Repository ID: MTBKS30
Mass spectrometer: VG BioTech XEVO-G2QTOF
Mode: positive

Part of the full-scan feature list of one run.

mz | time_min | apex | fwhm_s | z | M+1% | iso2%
385.257 | 4.70 | 1.4e2 | 1 | - | - | -
169.973 | 4.70 | 1.3e2 | 3 | - | - | -
94.043 | 4.70 | 1.3e2 | 1 | - | - | -
113.964 | 4.70 | 1.2e2 | 2 | - | - | -
632.206 | 4.70 | 4.0e2 | 1 | - | - | -
186.955 | 4.70 | 2.4e2 | 12 | - | - | -
197.120 | 4.70 | 1.5e2 | 3 | - | - | -
590.279 | 4.70 | 1.2e2 | 3 | - | - | -
148.058 | 4.71 | 1.8e2 | 2 | - | - | -
835.287 | 4.71 | 1.6e2 | 1 | - | - | -
163.037 | 4.71 | 2.2e2 | 2 | - | - | -
535.210 | 4.71 | 1.4e2 | 1 | - | - | -
630.204 | 4.73 | 2.5e2 | 2 | - | - | -
355.098 | 4.73 | 1.2e2 | 4 | - | - | -
692.233 | 4.73 | 2.1e2 | 2 | 1 | 44 | -
199.984 | 4.73 | 1.9e2 | 3 | - | - | -
877.990 | 4.74 | 2.8e2 | 1 | - | - | -
209.153 | 4.74 | 2.8e2 | 6 | - | - | -
439.191 | 4.74 | 2.4e2 | 3 | - | - | -
545.202 | 4.74 | 1.9e2 | 3 | - | - | -
149.932 | 4.74 | 1.5e2 | 4 | - | - | -
565.214 | 4.75 | 3.2e2 | 4 | 1 | 40 | -
877.771 | 4.75 | 2.4e2 | 4 | - | - | -
634.229 | 4.75 | 2.1e2 | 5 | - | - | -
133.101 | 4.75 | 1.2e2 | 6 | - | - | -
705.237 | 4.75 | 1.2e2 | 2 | - | - | -
121.103 | 4.75 | 1.1e2 | 6 | - | - | -
877.968 | 4.76 | 3.2e2 | 3 | - | - | -
877.566 | 4.76 | 2.4e2 | 5 | - | - | -
211.128 | 4.76 | 2.1e2 | 3 | - | - | -
634.249 | 4.76 | 1.8e2 | 5 | - | - | -
495.165 | 4.76 | 1.4e2 | 3 | - | - | -
566.226 | 4.76 | 1.3e2 | 4 | - | - | -
878.376 | 4.76 | 1.2e2 | 3 | - | - | -
820.263 | 4.76 | 4.0e2 | 4 | - | - | -
509.190 | 4.76 | 1.9e2 | 6 | 1 | 32 | -
878.582 | 4.76 | 1.7e2 | 4 | - | - | -
169.976 | 4.79 | 2.7e2 | 5 | - | - | -
110.019 | 4.79 | 2.6e2 | 5 | - | - | -
184.983 | 4.79 | 1.4e2 | 8 | - | - | -
527.195 | 4.80 | 2.0e2 | 4 | - | - | -
607.144 | 4.80 | 1.5e2 | 5 | - | - | -
837.283 | 4.82 | 3.5e2 | 3 | - | - | -
691.244 | 4.82 | 1.3e2 | 7 | - | - | -
810.334 | 4.82 | 1.2e2 | 2 | - | - | -
325.114 | 4.83 | 1.8e2 | 8 | - | - | -
207.157 | 4.84 | 3.3e2 | 2 | - | - | -
1048.574 | 4.84 | 2.5e2 | 2 | - | - | -
245.114 | 4.84 | 2.0e2 | 5 | - | - | -
543.779 | 4.84 | 3.4e2 | 1 | - | - | -
544.266 | 4.84 | 2.2e2 | 2 | - | - | -
400.360 | 4.84 | 1.9e2 | 3 | - | - | -
400.347 | 4.84 | 1.7e2 | 2 | - | - | -
102.033 | 4.84 | 1.5e2 | 2 | - | - | -
543.752 | 4.85 | 2.7e2 | 4 | - | - | -
154.992 | 4.85 | 2.2e2 | 2 | - | - | -
182.984 | 4.85 | 1.4e2 | 1 | - | - | -
191.141 | 4.85 | 2.8e2 | 2 | - | - | -
188.958 | 4.86 | 1.4e2 | 5 | - | - | -
543.776 | 4.86 | 2.5e2 | 1 | - | - | -
186.953 | 4.86 | 1.7e2 | 2 | - | - | -
139.988 | 4.86 | 1.1e2 | 12 | - | - | -
207.161 | 4.87 | 1.9e2 | 4 | - | - | -
571.258 | 4.87 | 1.4e2 | 3 | - | - | -
141.092 | 4.87 | 1.2e2 | 5 | - | - | -
778.286 | 4.87 | 2.2e2 | 3 | - | - | -
761.273 | 4.87 | 2.0e2 | 3 | - | - | -
527.181 | 4.87 | 1.6e2 | 2 | - | - | -
650.229 | 4.88 | 2.1e2 | 3 | - | - | -
779.278 | 4.88 | 1.7e2 | 3 | - | - | -
779.232 | 4.88 | 1.5e2 | 2 | 1 | 47 | -
197.116 | 4.88 | 2.0e2 | 2 | - | - | -
509.197 | 4.89 | 1.5e2 | 2 | - | - | -
689.238 | 4.89 | 2.5e2 | 2 | 1 | 51 | -
553.242 | 4.89 | 3.3e2 | 3 | - | - | -
501.207 | 4.89 | 3.3e2 | 3 | - | - | -
779.257 | 4.89 | 2.6e2 | 2 | - | - | -
835.271 | 4.89 | 2.5e2 | 2 | - | - | -
195.140 | 4.89 | 1.7e2 | 1 | - | - | -
207.068 | 4.89 | 1.5e2 | 3 | - | - | -
158.004 | 4.89 | 1.5e2 | 1 | - | - | -
169.118 | 4.89 | 1.5e2 | 3 | - | - | -
689.224 | 4.89 | 1.5e2 | 3 | - | - | -
211.134 | 4.89 | 1.2e2 | 1 | - | - | -
125.096 | 4.90 | 1.8e2 | 4 | - | - | -
649.185 | 4.90 | 1.2e2 | 2 | - | - | -
509.171 | 4.90 | 2.5e2 | 3 | - | - | -
191.137 | 4.90 | 2.5e2 | 3 | - | - | -
834.306 | 4.90 | 2.2e2 | 2 | - | - | -
836.300 | 4.90 | 1.9e2 | 2 | - | - | -
249.144 | 4.90 | 1.2e2 | 2 | - | - | -
778.245 | 4.90 | 3.6e2 | 2 | - | - | -
195.137 | 4.90 | 2.3e2 | 4 | - | - | -
484.272 | 4.90 | 2.0e2 | 1 | - | - | -
133.101 | 4.90 | 1.5e2 | 2 | - | - | -
607.150 | 4.90 | 1.2e2 | 4 | - | - | -
147.932 | 4.91 | 1.5e2 | 5 | - | - | -
235.170 | 4.91 | 1.4e2 | 4 | - | - | -
199.984 | 4.91 | 1.2e2 | 2 | - | - | -
139.112 | 4.91 | 2.0e2 | 3 | - | - | -
202.948 | 4.91 | 1.6e2 | 2 | - | - | -
387.271 | 4.91 | 1.4e2 | 1 | - | - | -
225.145 | 4.91 | 1.3e2 | 4 | - | - | -
483.164 | 4.91 | 1.3e2 | 1 | - | - | -
483.200 | 4.91 | 4.0e2 | 4 | - | - | -
181.121 | 4.91 | 1.8e2 | 3 | - | - | -
457.197 | 4.92 | 2.5e2 | 3 | - | - | -
439.194 | 4.92 | 3.6e2 | 4 | - | - | -
457.206 | 4.92 | 3.2e2 | 3 | - | - | -
511.194 | 4.92 | 2.9e2 | 3 | - | - | -
186.953 | 4.92 | 2.3e2 | 4 | - | - | -
157.999 | 4.92 | 1.7e2 | 3 | - | - | -
197.114 | 4.92 | 1.3e2 | 1 | - | - | -
139.985 | 4.92 | 1.2e2 | 4 | - | - | -
147.116 | 4.92 | 1.2e2 | 3 | - | - | -
209.150 | 4.92 | 3.1e2 | 4 | - | - | -
509.184 | 4.92 | 1.6e2 | 4 | - | - | -
495.177 | 4.92 | 1.3e2 | 1 | - | - | -
128.954 | 4.92 | 2.0e2 | 3 | - | - | -
288.127 | 4.92 | 1.8e2 | 1 | - | - | -
199.989 | 4.92 | 1.2e2 | 3 | - | - | -
314.130 | 4.93 | 1.8e2 | 3 | - | - | -
149.095 | 4.93 | 1.8e2 | 2 | - | - | -
629.201 | 4.93 | 1.5e2 | 3 | - | - | -
142.121 | 4.93 | 1.4e2 | 3 | - | - | -
555.190 | 4.93 | 1.2e2 | 4 | - | - | -
611.193 | 4.93 | 1.2e2 | 4 | - | - | -
527.190 | 4.93 | 2.0e2 | 3 | - | - | -
133.099 | 4.93 | 2.0e2 | 2 | - | - | -
421.192 | 4.93 | 1.7e2 | 3 | - | - | -
111.983 | 4.93 | 1.6e2 | 5 | - | - | -
153.091 | 4.93 | 1.1e2 | 3 | - | - | -
621.247 | 4.95 | 3.9e2 | 4 | - | - | -
111.520 | 4.95 | 1.2e2 | 5 | - | - | -
581.207 | 4.96 | 3.5e2 | 3 | - | - | -
525.359 | 4.96 | 1.3e2 | 3 | - | - | -
191.140 | 4.96 | 2.3e2 | 1 | - | - | -
153.124 | 4.96 | 1.6e2 | 5 | - | - | -
449.105 | 4.96 | 2.0e2 | 1 | - | - | -
182.985 | 4.96 | 1.8e2 | 1 | - | - | -
314.145 | 4.96 | 1.7e2 | 2 | - | - | -
345.298 | 4.96 | 1.6e2 | 3 | - | - | -
836.279 | 4.96 | 1.4e2 | 1 | - | - | -
113.962 | 4.97 | 1.3e2 | 3 | - | - | -
211.173 | 4.97 | 1.5e2 | 3 | - | - | -
169.122 | 4.98 | 1.5e2 | 2 | - | - | -
182.989 | 4.98 | 1.5e2 | 1 | - | - | -
171.990 | 4.98 | 2.4e2 | 2 | - | - | -
507.356 | 4.98 | 1.5e2 | 2 | - | - | -
163.036 | 4.99 | 3.0e2 | 3 | - | - | -
449.113 | 4.99 | 1.8e2 | 1 | - | - | -
678.256 | 4.99 | 1.6e2 | 1 | - | - | -
806.283 | 4.99 | 1.3e2 | 3 | - | - | -
188.955 | 4.99 | 1.1e2 | 2 | - | - | -
128.951 | 4.99 | 3.4e2 | 2 | - | - | -
329.232 | 4.99 | 1.4e2 | 1 | - | - | -
197.116 | 4.99 | 1.4e2 | 1 | - | - | -
186.957 | 4.99 | 3.0e2 | 3 | - | - | -
225.152 | 4.99 | 2.0e2 | 1 | - | - | -
154.990 | 4.99 | 1.8e2 | 7 | - | - | -
777.261 | 5.00 | 2.3e2 | 1 | - | - | -
223.988 | 5.00 | 1.3e2 | 1 | - | - | -
89.505 | 5.00 | 1.3e2 | 1 | - | - | -
155.107 | 5.00 | 1.8e2 | 2 | - | - | -
565.164 | 5.00 | 1.8e2 | 1 | - | - | -
169.977 | 5.00 | 3.1e2 | 2 | - | - | -
839.342 | 5.00 | 1.8e2 | 2 | - | - | -
609.161 | 5.01 | 3.4e2 | 3 | 1 | 46 | -
90.507 | 5.01 | 1.6e2 | 4 | - | - | -
806.329 | 5.01 | 1.5e2 | 2 | - | - | -
836.276 | 5.01 | 1.4e2 | 1 | - | - | -
449.097 | 5.01 | 1.3e2 | 1 | - | - | -
834.250 | 5.01 | 2.2e2 | 2 | - | - | -
153.126 | 5.01 | 1.8e2 | 1 | - | - | -
149.929 | 5.01 | 1.7e2 | 3 | - | - | -
190.957 | 5.01 | 1.4e2 | 2 | - | - | -
110.522 | 5.01 | 1.2e2 | 1 | - | - | -
158.000 | 5.02 | 2.0e2 | 3 | - | - | -
609.170 | 5.02 | 2.3e2 | 3 | - | - | -
181.118 | 5.02 | 1.4e2 | 1 | - | - | -
211.134 | 5.02 | 1.3e2 | 2 | - | - | -
835.275 | 5.02 | 1.2e2 | 3 | - | - | -
102.033 | 5.02 | 1.2e2 | 2 | - | - | -
171.148 | 5.02 | 3.3e2 | 2 | - | - | -
777.266 | 5.02 | 1.6e2 | 3 | - | - | -
628.185 | 5.02 | 1.6e2 | 3 | - | - | -
169.977 | 5.03 | 2.8e2 | 4 | - | - | -
130.051 | 5.03 | 1.6e2 | 3 | - | - | -
839.324 | 5.03 | 1.3e2 | 1 | - | - | -
186.959 | 5.03 | 2.3e2 | 2 | - | - | -
191.144 | 5.03 | 2.2e2 | 3 | - | - | -
154.988 | 5.03 | 1.3e2 | 1 | - | - | -
249.148 | 5.03 | 1.2e2 | 2 | - | - | -
130.966 | 5.03 | 3.5e2 | 2 | - | - | -
586.245 | 5.03 | 1.6e2 | 3 | - | - | -
237.196 | 5.03 | 1.5e2 | 2 | - | - | -
689.233 | 5.04 | 1.5e2 | 1 | - | - | -
113.017 | 5.04 | 1.4e2 | 2 | - | - | -
158.002 | 5.04 | 1.8e2 | 5 | - | - | -
586.257 | 5.04 | 1.7e2 | 3 | - | - | -
